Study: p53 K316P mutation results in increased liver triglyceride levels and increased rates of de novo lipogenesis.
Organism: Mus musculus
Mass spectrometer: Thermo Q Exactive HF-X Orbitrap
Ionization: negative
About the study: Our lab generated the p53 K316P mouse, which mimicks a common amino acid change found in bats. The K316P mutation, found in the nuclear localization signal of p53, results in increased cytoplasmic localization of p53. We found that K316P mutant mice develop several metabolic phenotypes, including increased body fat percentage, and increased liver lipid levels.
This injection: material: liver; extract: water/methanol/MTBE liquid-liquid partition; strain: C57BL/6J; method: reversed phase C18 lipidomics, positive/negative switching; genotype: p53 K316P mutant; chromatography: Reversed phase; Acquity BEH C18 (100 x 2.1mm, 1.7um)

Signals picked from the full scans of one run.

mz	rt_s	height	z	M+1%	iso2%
484.3293	77	1.1e5	-	-	-
276.0776	77	9.5e4	-	-	-
499.3097	77	8.0e4	-	-	-
415.2346	77	7.8e4	-	-	-
277.0739	78	4.7e5	-	-	-
407.2810	78	1.5e5	-	-	-
374.2560	78	1.1e5	-	-	-
1185.8365	78	9.1e4	-	-	-
225.1495	78	7.6e4	-	-	-
558.0651	80	2.6e5	-	-	-
533.3129	80	1.5e5	-	-	-
864.5487	81	1.2e5	-	-	-
311.2232	81	1.0e5	-	-	-
310.2391	81	6.2e4	-	-	-
324.2184	82	1.0e5	-	-	-
327.0059	82	8.4e4	-	-	-
342.2287	82	8.3e4	-	-	-
292.2287	84	7.4e4	-	-	-
329.2338	85	1.2e5	-	-	-
267.1440	85	1.1e5	-	-	-
229.0730	85	7.1e4	-	-	-
319.2030	86	1.5e5	-	-	-
497.0957	86	9.4e4	-	-	-
498.0430	86	9.2e4	-	-	-
473.0045	86	8.1e4	-	-	-
423.0080	86	6.7e4	-	-	-
374.2452	87	1.7e5	-	-	-
376.2710	87	1.5e5	-	-	-
264.9909	87	7.9e4	-	-	-
243.1602	88	1.5e5	-	-	-
454.0367	88	1.1e5	-	-	-
204.9890	88	9.5e4	-	-	-
405.0160	88	7.1e4	-	-	-
348.9908	88	6.6e4	-	-	-
262.0749	90	1.5e5	-	-	-
861.6134	90	9.8e4	-	-	-
500.3599	91	1.3e5	-	-	-
1202.8392	91	9.8e4	-	-	-
862.6089	92	4.3e5	1	36	-
863.5016	92	2.4e5	-	-	-
310.1779	92	1.1e5	-	-	-
254.9863	92	9.5e4	-	-	-
350.9887	92	7.8e4	-	-	-
379.0009	92	6.3e4	-	-	-
331.2494	94	1.3e5	-	-	-
257.0044	94	9.4e4	-	-	-
486.3447	94	8.9e4	-	-	-
442.0193	94	7.9e4	-	-	-
421.2267	94	7.5e4	-	-	-
308.2234	95	1.9e5	-	-	-
342.9996	95	7.1e4	-	-	-
483.0084	96	9.2e4	-	-	-
306.9999	96	8.6e4	-	-	-
278.9871	96	7.3e4	-	-	-
313.2388	98	2.0e5	-	-	-
1800.1199	98	1.7e5	-	-	-
1765.9502	98	1.0e5	-	-	-
367.0007	98	5.0e4	-	-	-
863.5242	99	3.9e5	-	-	-
456.3337	99	1.7e5	-	-	-
358.2605	99	1.1e5	-	-	-
514.3747	99	8.7e4	-	-	-
395.0126	99	7.7e4	-	-	-
274.9941	99	7.2e4	-	-	-
1216.8313	100	1.4e5	-	-	-
355.0208	100	9.6e4	-	-	-
608.4660	100	8.9e4	-	-	-
329.0035	100	6.4e4	-	-	-
418.9943	100	5.9e4	-	-	-
305.2237	101	1.6e5	-	-	-
482.3497	101	1.5e5	-	-	-
236.9957	101	9.9e4	-	-	-
309.1744	102	6.1e5	-	-	-
431.1844	102	2.0e5	-	-	-
356.9977	102	1.1e5	-	-	-
423.0081	102	9.0e4	-	-	-
360.2761	104	2.2e5	-	-	-
302.2074	104	1.3e5	-	-	-
284.0201	105	1.1e5	-	-	-
350.9887	105	9.2e4	-	-	-
292.9839	105	8.2e4	-	-	-
364.9852	105	7.0e4	-	-	-
353.2008	106	4.3e5	1	26	-
485.2792	106	1.6e5	-	-	-
312.9919	106	8.6e4	-	-	-
425.0231	106	7.6e4	-	-	-
250.9363	106	7.4e4	-	-	-
397.2269	108	2.5e5	-	-	-
863.6091	108	1.4e5	-	-	-
425.2584	108	1.1e5	-	-	-
415.0013	108	1.0e5	-	-	-
525.0181	108	1.0e5	-	-	-
683.0455	108	9.2e4	-	-	-
370.9946	108	8.1e4	-	-	-
529.3064	108	7.5e4	-	-	-
386.9883	108	6.7e4	-	-	-
636.4964	109	1.8e5	-	-	-
300.9913	109	1.2e5	-	-	-
1466.9705	109	1.1e5	-	-	-
1185.8341	109	1.0e5	-	-	-
437.0235	109	7.6e4	-	-	-
433.0106	109	6.8e4	-	-	-
297.1532	110	6.6e5	1	21	-
634.4808	110	1.2e5	-	-	-
431.0128	110	8.0e4	-	-	-
495.0082	110	7.9e4	-	-	-
470.3491	111	4.1e5	-	-	-
441.2531	111	1.6e5	-	-	-
622.4816	111	1.1e5	-	-	-
298.9936	111	9.7e4	-	-	-
392.9975	111	9.4e4	-	-	-
660.1695	113	1.6e5	-	-	-
254.9864	113	1.4e5	-	-	-
1265.9813	113	1.2e5	-	-	-
283.0009	113	9.4e4	-	-	-
485.0050	113	7.5e4	-	-	-
361.0097	114	9.4e4	-	-	-
328.9847	114	8.8e4	-	-	-
459.0267	114	8.0e4	-	-	-
228.9456	114	6.4e4	-	-	-
417.0173	114	5.8e4	-	-	-
498.0422	115	1.1e5	-	-	-
493.3658	115	1.1e5	-	-	-
405.0165	115	1.1e5	-	-	-
305.0029	115	1.1e5	-	-	-
276.9912	115	6.9e4	-	-	-
471.3522	116	1.3e5	-	-	-
481.0107	116	1.1e5	-	-	-
1228.8291	116	9.0e4	-	-	-
500.0426	116	8.8e4	-	-	-
295.2280	116	7.9e4	-	-	-
1075.0735	118	1.4e5	-	-	-
430.9944	118	8.2e4	-	-	-
449.0231	118	7.5e4	-	-	-
272.9967	118	7.2e4	-	-	-
235.9261	118	7.2e4	-	-	-
266.1516	119	4.2e5	-	-	-
381.2321	119	1.6e5	-	-	-
279.1638	119	1.3e5	-	-	-
864.5454	119	1.3e5	-	-	-
206.9724	119	1.1e5	-	-	-
204.9890	119	1.0e5	-	-	-
233.1546	119	1.0e5	-	-	-
473.0045	119	1.0e5	-	-	-
380.9975	119	8.6e4	-	-	-
365.0036	119	8.0e4	-	-	-
437.0047	119	7.6e4	-	-	-
484.3649	120	7.0e5	1	39	-
315.2543	120	2.4e5	-	-	-
457.1014	120	2.1e5	-	-	-
498.3805	120	1.8e5	-	-	-
341.0040	120	1.4e5	-	-	-
542.0891	120	1.2e5	-	-	-
423.0077	120	1.1e5	-	-	-
379.0009	120	1.0e5	-	-	-
374.9883	120	9.3e4	-	-	-
323.0133	120	8.9e4	-	-	-
268.9853	120	7.9e4	-	-	-
1948.0060	120	7.9e4	-	-	-
322.9933	120	7.7e4	-	-	-
229.0714	120	7.6e4	-	-	-
464.9985	120	7.6e4	-	-	-
394.9949	120	7.5e4	-	-	-
267.1438	122	1.5e5	-	-	-
358.9947	122	8.7e4	-	-	-
387.0259	122	8.2e4	-	-	-
459.0989	123	2.2e5	-	-	-
843.0644	123	1.4e5	-	-	-
454.0364	123	1.1e5	-	-	-
246.9999	123	1.1e5	-	-	-
586.3161	123	8.8e4	-	-	-
245.0039	123	6.6e4	-	-	-
505.0114	124	1.2e5	-	-	-
368.9975	124	1.1e5	-	-	-
314.9877	124	1.0e5	-	-	-
1217.8318	124	8.7e4	-	-	-
308.9975	124	8.5e4	-	-	-
300.9914	124	7.9e4	-	-	-
435.0233	125	1.5e5	-	-	-
555.2730	125	1.4e5	-	-	-
254.9865	125	1.3e5	-	-	-
250.9361	125	1.1e5	-	-	-
257.0043	125	1.0e5	-	-	-
318.9999	125	9.1e4	-	-	-
1765.9494	125	9.0e4	-	-	-
454.9950	125	8.6e4	-	-	-
490.9950	125	8.6e4	-	-	-
619.2899	127	8.7e5	1	35	10
337.2058	127	2.3e5	-	-	-
863.5562	127	2.2e5	-	-	-
324.9909	127	1.0e5	-	-	-
469.0102	127	8.7e4	-	-	-
244.9843	127	8.6e4	-	-	-
290.9869	127	6.2e4	-	-	-
406.9948	127	5.9e4	-	-	-
862.5870	128	3.0e5	-	-	-
447.0078	128	9.1e4	-	-	-
248.9959	128	8.9e4	-	-	-
370.9944	128	8.3e4	-	-	-
360.9907	128	7.4e4	-	-	-
411.0066	128	6.6e4	-	-	-
862.6110	129	4.3e5	-	-	-
432.2218	129	4.0e5	1	23	-
218.7452	129	1.8e5	-	-	-
405.2610	129	1.2e5	-	-	-
331.0218	129	1.2e5	-	-	-
264.9907	129	1.0e5	-	-	-
307.0001	129	1.0e5	-	-	-
415.0197	129	7.8e4	-	-	-
310.1780	129	7.4e4	-	-	-
596.3353	131	4.1e5	1	46	-
321.2106	131	1.9e5	-	-	-
483.0079	131	9.2e4	-	-	-
376.9853	131	8.4e4	-	-	-
352.9849	131	7.1e4	-	-	-
502.2945	132	2.0e5	-	-	-
562.3159	132	1.8e5	-	-	-
216.9892	132	1.3e5	-	-	-
544.2688	132	1.3e5	-	-	-
525.0181	132	1.1e5	-	-	-
358.9945	132	7.6e4	-	-	-
258.0206	133	2.2e5	-	-	-
540.0896	133	1.6e5	-	-	-
861.6115	133	1.4e5	-	-	-
467.0138	133	9.3e4	-	-	-
863.5020	134	2.3e5	-	-	-
653.3028	134	2.0e5	-	-	-
863.6082	134	1.8e5	-	-	-
373.0105	134	1.0e5	-	-	-
497.0963	134	7.9e4	-	-	-
473.0043	136	1.3e5	-	-	-
1228.8296	136	1.0e5	-	-	-
331.0004	136	9.8e4	-	-	-
1185.8328	136	8.7e4	-	-	-
1799.1148	137	1.6e5	-	-	-
413.0044	137	1.1e5	-	-	-
380.9967	137	9.5e4	-	-	-
347.0124	137	8.6e4	-	-	-
463.0210	137	6.7e4	-	-	-
864.5146	138	1.2e5	-	-	-
382.9952	138	9.0e4	-	-	-
648.0469	138	8.4e4	-	-	-
327.2332	140	2.8e5	-	-	-
1265.9818	140	1.3e5	-	-	-
861.6009	140	1.2e5	-	-	-
399.0064	140	1.1e5	-	-	-
324.9911	140	9.9e4	-	-	-
367.0011	141	1.4e5	-	-	-
485.3489	141	1.2e5	-	-	-
336.9914	141	8.8e4	-	-	-
365.0036	141	7.7e4	-	-	-
406.9955	141	7.4e4	-	-	-
218.7418	143	2.4e5	-	-	-
307.0001	143	1.2e5	-	-	-
326.9883	143	1.1e5	-	-	-
338.9881	143	1.1e5	-	-	-
281.0029	143	8.4e4	-	-	-
278.9866	143	7.3e4	-	-	-
356.9981	144	1.2e5	-	-	-
316.9838	144	8.2e4	-	-	-
461.0045	144	7.1e4	-	-	-
304.2366	145	1.8e5	-	-	-
864.5242	145	1.4e5	-	-	-
368.9972	145	9.9e4	-	-	-
297.2437	147	2.8e5	-	-	-
656.3191	147	1.5e5	-	-	-
363.0067	147	8.6e4	-	-	-
310.9934	147	7.1e4	-	-	-
864.5469	148	1.4e5	-	-	-
298.9932	148	1.2e5	-	-	-
248.9958	148	8.2e4	-	-	-
303.2332	149	6.9e5	-	-	-
218.7469	149	2.8e5	-	-	-
498.0428	149	1.4e5	-	-	-
1107.6648	149	1.2e5	-	-	-
284.9971	149	1.1e5	-	-	-
395.0124	149	9.1e4	-	-	-
405.0166	151	1.2e5	-	-	-
392.9979	151	1.1e5	-	-	-
467.0141	151	9.2e4	-	-	-
490.9954	151	8.4e4	-	-	-
358.9947	151	8.4e4	-	-	-
538.3157	152	5.9e5	1	28	-
478.2944	152	5.3e5	1	31	-
391.0010	152	1.6e5	-	-	-
843.0648	152	1.5e5	-	-	-
511.3765	152	1.2e5	-	-	-
632.3193	154	1.7e5	-	-	-
664.2565	154	1.5e5	-	-	-
863.6149	154	1.4e5	-	-	-
554.3262	154	1.2e5	-	-	-
445.0110	154	9.3e4	-	-	-
373.0104	154	9.1e4	-	-	-
537.0173	154	9.0e4	-	-	-
295.2280	154	8.9e4	-	-	-
379.0009	154	8.8e4	-	-	-
279.2332	155	9.2e5	1	20	-
863.5453	155	3.3e5	-	-	-
554.3024	155	1.2e5	-	-	-
442.0192	155	8.3e4	-	-	-
374.9887	155	7.8e4	-	-	-
280.9843	155	6.8e4	-	-	-
845.0741	156	1.4e5	-	-	-
318.9819	156	6.4e4	-	-	-
505.0112	158	1.3e5	-	-	-
327.0061	158	9.1e4	-	-	-
450.2630	159	2.6e5	-	-	-
862.5810	159	2.2e5	-	-	-
218.7514	159	1.6e5	-	-	-
653.3029	159	1.4e5	-	-	-
1228.8296	159	1.1e5	-	-	-
434.2376	160	1.6e5	-	-	-
1265.9807	160	1.2e5	-	-	-
439.0190	160	7.0e4	-	-	-
1216.8306	161	1.6e5	-	-	-
284.0202	161	1.1e5	-	-	-
454.0367	161	1.0e5	-	-	-
332.9980	161	9.5e4	-	-	-
267.1441	161	9.1e4	-	-	-
300.9916	161	7.5e4	-	-	-
476.2789	163	7.5e5	1	23	-
526.2945	163	1.1e5	-	-	-
455.0141	163	6.6e4	-	-	-
863.5285	164	4.2e5	-	-	-
206.9725	164	8.8e4	-	-	-
331.0000	164	6.2e4	-	-	-
380.9974	166	7.8e4	-	-	-
425.2587	166	7.7e4	-	-	-
863.5485	167	3.5e5	1	37	-
320.9975	167	8.9e4	-	-	-
370.9943	167	8.5e4	-	-	-
862.5647	167	7.9e4	-	-	-
268.9858	167	5.7e4	-	-	-
350.9886	168	7.5e4	-	-	-
292.9836	168	7.2e4	-	-	-
495.0072	168	7.1e4	-	-	-
308.9980	170	6.6e4	-	-	-
228.9465	170	6.1e4	-	-	-
571.2893	171	1.4e5	-	-	-
305.2490	171	1.3e5	-	-	-
257.0287	171	1.0e5	-	-	-
368.9976	171	9.0e4	-	-	-
324.9912	171	7.1e4	-	-	-
590.3474	172	1.0e6	1	27	-
530.3262	172	4.9e5	1	46	-
862.6116	172	3.9e5	1	41	-
340.2036	172	1.8e5	-	-	-
1228.8291	172	1.1e5	-	-	-
485.2799	172	8.0e4	-	-	-
358.9953	172	7.3e4	-	-	-
326.9883	172	7.2e4	-	-	-
843.0657	176	1.4e5	-	-	-
525.0184	176	1.1e5	-	-	-
1198.8194	176	9.1e4	-	-	-
299.2595	176	6.3e4	-	-	-
1217.8316	178	9.0e4	-	-	-
219.8452	178	8.1e4	-	-	-
433.0104	178	6.8e4	-	-	-
580.3402	179	2.5e5	1	43	-
861.6149	179	1.1e5	-	-	-
329.0036	179	7.4e4	-	-	-
302.9875	179	7.3e4	-	-	-
445.0107	179	7.3e4	-	-	-
490.9953	180	9.8e4	-	-	-
372.2186	180	9.1e4	-	-	-
862.5785	181	1.7e5	-	-	-
466.3539	181	1.2e5	-	-	-
327.0059	181	9.8e4	-	-	-
502.2948	183	1.4e5	-	-	-
862.6305	184	2.6e5	-	-	-
864.5390	184	1.4e5	-	-	-
380.9967	187	7.7e4	-	-	-
395.0133	187	7.3e4	-	-	-
473.2831	189	1.3e5	-	-	-
542.0892	189	1.2e5	-	-	-
314.9871	189	9.8e4	-	-	-
435.0068	189	8.0e4	-	-	-
346.9941	189	6.5e4	-	-	-
294.1830	191	1.3e5	-	-	-
300.9914	191	1.1e5	-	-	-
367.0194	191	7.4e4	-	-	-
310.1775	191	6.6e4	-	-	-
487.0201	192	1.2e5	-	-	-
206.9724	192	1.1e5	-	-	-
370.9942	193	1.2e5	-	-	-
419.0323	193	1.1e5	-	-	-
322.9934	193	9.5e4	-	-	-
458.9890	193	8.2e4	-	-	-
418.9957	195	8.7e4	-	-	-
680.0358	195	7.2e4	-	-	-
1171.6394	196	2.2e5	-	-	-
530.3028	196	1.9e5	-	-	-
455.0138	196	1.5e5	-	-	-
204.9891	196	1.3e5	-	-	-
413.0038	196	1.1e5	-	-	-
862.5252	196	1.1e5	-	-	-
304.9836	196	9.7e4	-	-	-
863.5234	197	4.3e5	1	39	-
242.9864	197	1.3e5	-	-	-
308.9972	197	9.9e4	-	-	-
